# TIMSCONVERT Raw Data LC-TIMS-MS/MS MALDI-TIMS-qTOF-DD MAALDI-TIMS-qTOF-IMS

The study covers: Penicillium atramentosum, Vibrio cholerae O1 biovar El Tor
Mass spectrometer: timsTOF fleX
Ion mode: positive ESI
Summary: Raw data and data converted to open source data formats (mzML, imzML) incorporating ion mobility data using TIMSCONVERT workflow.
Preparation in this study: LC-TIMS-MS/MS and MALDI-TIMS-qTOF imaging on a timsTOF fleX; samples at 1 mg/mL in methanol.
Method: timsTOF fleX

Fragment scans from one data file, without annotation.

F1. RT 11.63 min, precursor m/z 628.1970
102.069   28
223.064   30
319.016   33
332.203   36
348.912   34
371.100   61
371.103   43
371.106   100
372.105   43
373.411   34
397.241   37
401.254   29
415.258   31
436.281   30
438.082   31
445.126   47
611.361   41
626.322   33

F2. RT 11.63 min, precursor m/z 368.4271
215.211   3
240.236   3
368.423   24
368.426   50
368.429   100
368.432   38

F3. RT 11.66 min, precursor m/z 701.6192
97.102   7
98.064   9
105.070   31
108.083   7
117.072   12
122.097   17
131.089   30
132.090   16
173.135   11
384.333   7
385.328   7
401.368   10
665.598   47
666.601   27
683.612   55
684.612   18
685.621   8
701.623   100

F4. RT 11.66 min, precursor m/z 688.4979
97.102   55
107.089   18
109.103   16
125.094   55
135.083   17
171.103   100
227.132   61
228.136   17
397.225   55
398.230   23
415.239   59
416.237   29
417.241   17
483.371   82
484.372   22
653.464   93
654.466   56
655.469   17

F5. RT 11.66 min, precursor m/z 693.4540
99.118   3
123.123   3
125.100   3
171.103   7
191.147   4
211.093   4
211.095   3
213.114   3
227.130   4
551.292   2
611.474   3
657.396   3
674.478   3
691.439   3
693.451   69
693.456   100
693.460   41
693.464   36

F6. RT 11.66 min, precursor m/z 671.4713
95.087   14
97.104   58
107.087   38
125.098   78
135.085   19
171.103   30
227.123   22
227.130   76
228.129   15
397.222   94
397.228   43
398.227   31
415.235   84
416.237   29
483.371   64
484.372   26
653.464   100
654.470   37

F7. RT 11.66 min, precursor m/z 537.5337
128.148   18
153.166   21
267.275   9
281.296   14
282.281   14
282.289   14
299.301   7
299.304   3
299.310   17
299.312   13
488.488   14
488.509   2
519.523   19
537.531   57
537.539   100

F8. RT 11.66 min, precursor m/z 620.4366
105.074   27
133.085   23
147.084   32
177.129   24
177.132   29
181.052   19
217.126   17
322.255   34
421.308   17
425.294   22
512.280   20
605.141   21
608.329   21
618.198   23
618.418   17
620.432   100
620.440   23
620.444   21

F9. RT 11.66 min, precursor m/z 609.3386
105.072   2
121.068   3
133.087   3
178.132   2
233.118   3
333.198   2
357.157   2
444.266   2
516.344   2
609.339   100
609.342   79
609.346   40

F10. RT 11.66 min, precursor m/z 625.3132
133.091   35
159.093   41
298.741   35
341.215   43
371.106   34
371.109   42
390.258   51
423.260   40
427.503   33
495.552   39
512.298   56
518.659   34
588.851   34
620.648   35
623.293   42
625.306   100
625.314   49
625.322   59

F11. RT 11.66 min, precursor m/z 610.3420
105.070   15
121.066   8
122.026   4
131.089   12
154.098   10
177.115   11
291.172   19
346.687   24
347.906   16
533.848   2
543.082   7
553.111   9
610.341   19
610.345   100
610.349   78

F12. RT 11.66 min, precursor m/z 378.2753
99.022   14
100.080   16
127.052   5
130.026   15
130.027   19
210.086   14
210.088   31
210.091   100
210.093   16
210.105   13
211.093   20
212.091   12
343.226   9
363.315   10
378.279   9

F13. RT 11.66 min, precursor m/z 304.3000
212.242   5
304.301   100

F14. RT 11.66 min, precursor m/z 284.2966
241.234   13
284.294   38
284.297   100

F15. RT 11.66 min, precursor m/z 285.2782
95.088   76
97.108   68
186.226   75
240.236   100

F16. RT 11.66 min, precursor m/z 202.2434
116.146   64
117.149   18
202.247   100

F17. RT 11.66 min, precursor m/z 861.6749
95.050   48
111.116   28
117.096   37
123.117   26
192.179   65
200.236   70
200.238   42
200.241   32
200.243   65
200.245   100
201.246   42
240.160   41
309.174   35
366.182   31
406.252   40
449.273   37
706.496   27
763.382   49

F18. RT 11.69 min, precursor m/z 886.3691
101.060   13
101.061   30
101.063   9
111.081   5
119.087   81
119.088   100
119.090   24
120.089   10
120.091   13
133.087   5
139.151   6
173.118   12
173.121   6
245.182   5
317.237   5
886.365   8
886.370   7
886.374   10

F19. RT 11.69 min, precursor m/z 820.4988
105.072   68
133.085   27
133.091   21
477.283   9
693.456   18
694.459   17
699.419   13
749.366   13
767.465   4
818.586   11
820.490   62
820.504   100

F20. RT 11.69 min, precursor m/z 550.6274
548.575   5
550.624   57
550.628   87
550.631   100
550.635   85

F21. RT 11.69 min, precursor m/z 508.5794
508.517   7
508.578   44
508.582   100
508.585   92
508.589   54
508.592   18
508.617   6

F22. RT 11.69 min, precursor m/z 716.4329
105.070   67
105.074   35
133.087   58
133.089   75
225.131   34
249.130   37
307.848   50
309.711   38
378.261   47
440.281   34
442.509   59
474.325   35
699.382   31
699.407   60
716.426   69
716.435   89
716.439   100
716.443   43

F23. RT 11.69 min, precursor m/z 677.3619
112.052   17
133.087   16
133.091   22
142.059   18
145.124   21
149.090   15
173.098   15
216.809   16
324.939   21
348.968   17
356.876   16
369.993   23
430.521   17
531.514   19
677.354   22
677.362   50
677.366   33
677.371   100

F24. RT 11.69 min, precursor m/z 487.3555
95.085   43
119.050   37
278.225   35
315.177   39
325.022   31
367.189   27
385.260   29
392.349   27
445.329   32
468.366   30
471.325   69
471.329   82
471.336   100
471.377   33
485.249   34
485.378   35
487.358   84
487.361   46

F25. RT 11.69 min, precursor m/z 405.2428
103.055   4
104.060   4
119.085   5
119.088   19
120.094   5
129.071   5
138.914   2
194.099   5
196.112   11
210.130   5
215.188   4
390.226   34
391.229   13
392.227   2
405.246   100

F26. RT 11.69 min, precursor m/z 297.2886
95.085   42
102.132   58
111.121   51
124.101   49
186.222   63
186.226   86
253.272   33
256.264   69
256.266   54
257.264   45
257.277   49
261.225   45
297.290   100
297.293   84

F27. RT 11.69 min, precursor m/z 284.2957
136.119   8
284.297   100
284.299   97

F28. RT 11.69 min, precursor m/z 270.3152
186.222   1
186.224   2
186.226   2
270.317   50
270.319   100

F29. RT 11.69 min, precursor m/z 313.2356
96.046   9
104.986   10
122.108   12
147.082   9
150.140   7
167.994   18
173.123   7
197.065   9
206.201   11
254.204   10
313.233   25
313.236   100
313.239   79

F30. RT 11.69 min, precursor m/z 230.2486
212.240   7
213.245   12
230.248   43
230.251   100

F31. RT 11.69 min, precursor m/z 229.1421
95.087   16
210.072   13
229.142   100
229.144   97

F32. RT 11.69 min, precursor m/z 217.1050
98.963   19
129.049   9
217.107   100

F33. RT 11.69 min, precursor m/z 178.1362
104.052   27
107.053   44
135.091   47
142.066   40
161.135   38
176.121   35
178.136   100
178.138   28

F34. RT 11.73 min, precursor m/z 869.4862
105.074   24
111.048   20
139.078   28
513.264   21
597.318   25
703.525   14
716.511   4
836.844   5
867.539   20
869.476   100
869.481   41
869.490   44
869.495   13

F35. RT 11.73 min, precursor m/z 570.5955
570.324   1
570.562   3
570.588   15
570.592   18
570.596   29
570.600   100
570.603   32
570.698   1

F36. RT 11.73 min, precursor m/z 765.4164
147.134   20
158.098   9
289.202   11
321.329   23
598.334   19
600.318   9
603.008   8
618.190   27
728.259   15
759.392   12
763.329   25
763.399   11
765.409   16
765.413   70
765.417   100
765.426   33

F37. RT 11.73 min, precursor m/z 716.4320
102.069   19
105.070   41
105.072   100
105.074   31
106.074   22
121.066   21
129.094   18
131.071   15
133.089   23
147.082   20
175.099   18
260.167   16
468.031   13
587.088   15
605.382   14
699.407   14
716.435   18
716.439   37

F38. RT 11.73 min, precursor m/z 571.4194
97.063   27
99.046   18
99.081   18
109.103   27
123.121   18
130.161   19
173.081   18
198.155   17
200.238   20
341.276   19
343.180   18
344.225   21
477.290   28
569.392   22
571.415   38
571.419   100
571.423   94
571.427   41

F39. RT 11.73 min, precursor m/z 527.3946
97.101   7
107.089   8
130.159   44
130.161   70
130.163   43
145.102   8
243.125   8
327.202   9
338.346   10
339.294   7
342.317   7
423.211   7
493.387   8
527.387   34
527.391   36
527.394   80
527.398   100
527.402   16

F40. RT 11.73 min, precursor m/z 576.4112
140.905   55
149.024   51
179.131   62
213.993   72
215.889   91
357.151   83
371.167   79
516.143   98
537.019   53
559.384   47
559.388   99
559.391   81
560.393   70
574.445   50
574.449   84
574.453   47
576.405   100
576.409   59

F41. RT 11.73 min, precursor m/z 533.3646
109.103   22
191.184   13
207.101   17
231.937   11
309.277   4
366.230   28
405.332   32
515.361   24
531.390   28
533.359   32
533.367   100

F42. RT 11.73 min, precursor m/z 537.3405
105.072   12
105.074   7
112.049   7
214.123   6
285.262   7
304.262   2
350.304   10
371.164   11
389.244   9
411.217   13
419.215   11
483.132   6
483.194   9
484.282   5
537.337   70
537.341   21
537.345   100
537.348   30

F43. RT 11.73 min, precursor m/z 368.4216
198.187   92
215.211   100

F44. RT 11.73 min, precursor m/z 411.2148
95.088   7
130.058   5
131.076   5
142.943   3
156.141   5
199.077   6
213.755   4
299.168   6
323.226   6
349.175   4
371.164   4
371.170   12
371.173   3
377.216   4
393.326   4
411.213   26
411.217   63
411.220   100

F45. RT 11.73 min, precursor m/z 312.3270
100.077   1
100.079   1
102.092   2
156.141   1
268.270   1
312.328   100
312.331   41

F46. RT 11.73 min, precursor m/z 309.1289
109.065   9
117.096   8
118.070   11
309.127   16
309.130   33
309.133   100

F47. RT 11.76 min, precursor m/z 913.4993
399.224   14
561.254   29
693.410   26
859.473   23
874.455   6
877.439   5
911.299   31
911.490   24
913.499   33
913.509   100

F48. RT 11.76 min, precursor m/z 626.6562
626.663   100
626.702   4

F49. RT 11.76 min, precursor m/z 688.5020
125.098   84
125.100   68
125.109   43
145.096   42
171.108   42
227.130   81
397.222   100
397.228   55
415.232   73
421.240   37
483.375   99
484.372   47
653.464   53
653.468   46
653.472   68
653.484   38
654.482   37
688.508   62

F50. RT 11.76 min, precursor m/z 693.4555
95.087   7
125.096   5
167.074   6
173.118   7
211.098   17
579.391   6
637.437   9
638.439   6
641.489   5
653.516   4
658.511   6
691.476   6
691.522   7
693.447   26
693.451   40
693.456   100
693.460   88
693.464   21

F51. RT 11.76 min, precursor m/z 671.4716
97.098   23
97.102   64
125.098   67
126.099   25
171.103   43
227.127   51
227.130   23
227.132   25
227.135   52
397.225   100
397.228   53
415.232   35
415.239   25
483.368   41
498.402   25
653.459   39
653.464   33
654.466   31

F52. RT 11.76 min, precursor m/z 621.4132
97.104   40
102.093   31
127.109   51
147.082   33
149.136   37
156.985   30
163.112   41
165.092   30
221.137   44
282.278   38
353.172   30
491.287   42
561.067   49
587.353   34
619.432   37
621.408   42
621.412   100
621.420   44

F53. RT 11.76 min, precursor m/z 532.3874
118.075   25
121.068   52
133.098   30
147.080   34
149.100   41
226.875   22
345.217   23
417.095   28
481.123   25
515.329   28
515.357   46
515.361   100
515.365   34
516.362   29
516.366   41
532.385   73
532.389   88
532.393   39

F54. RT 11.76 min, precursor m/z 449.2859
127.039   20
145.126   25
155.141   20
171.141   14
211.100   14
274.118   12
322.199   12
367.186   8
369.300   16
369.303   13
387.294   13
402.214   9
405.275   13
416.166   16
417.179   13
449.283   41
449.286   16
449.289   100

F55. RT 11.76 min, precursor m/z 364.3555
95.088   4
97.065   9
97.101   9
107.087   8
130.161   11
135.118   5
142.942   3
149.136   10
151.101   8
200.243   4
247.245   10
282.281   4
364.358   52
364.361   100

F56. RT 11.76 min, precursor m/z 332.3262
240.270   73
240.273   100

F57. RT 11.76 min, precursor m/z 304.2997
189.129   7
190.134   6
212.231   8
212.240   10
213.245   6
304.295   26
304.298   13
304.301   100
304.303   97

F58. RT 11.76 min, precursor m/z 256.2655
103.097   12
186.187   9
256.264   18
256.266   100
256.269   93

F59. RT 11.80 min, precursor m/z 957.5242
101.061   26
101.063   100
121.102   27
173.121   41
199.135   35
214.118   19
331.176   24
414.279   25
506.193   15
570.830   26
583.884   18
658.150   18
765.571   17
793.169   31
898.478   37
937.561   18
942.551   28
957.534   33

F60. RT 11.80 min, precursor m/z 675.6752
95.085   4
97.066   2
97.102   8
100.077   3
109.101   3
111.084   2
111.118   4
114.092   4
125.096   2
128.108   4
135.120   4
139.119   2
149.134   2
170.158   2
321.317   3
338.346   100
339.347   21
340.355   3
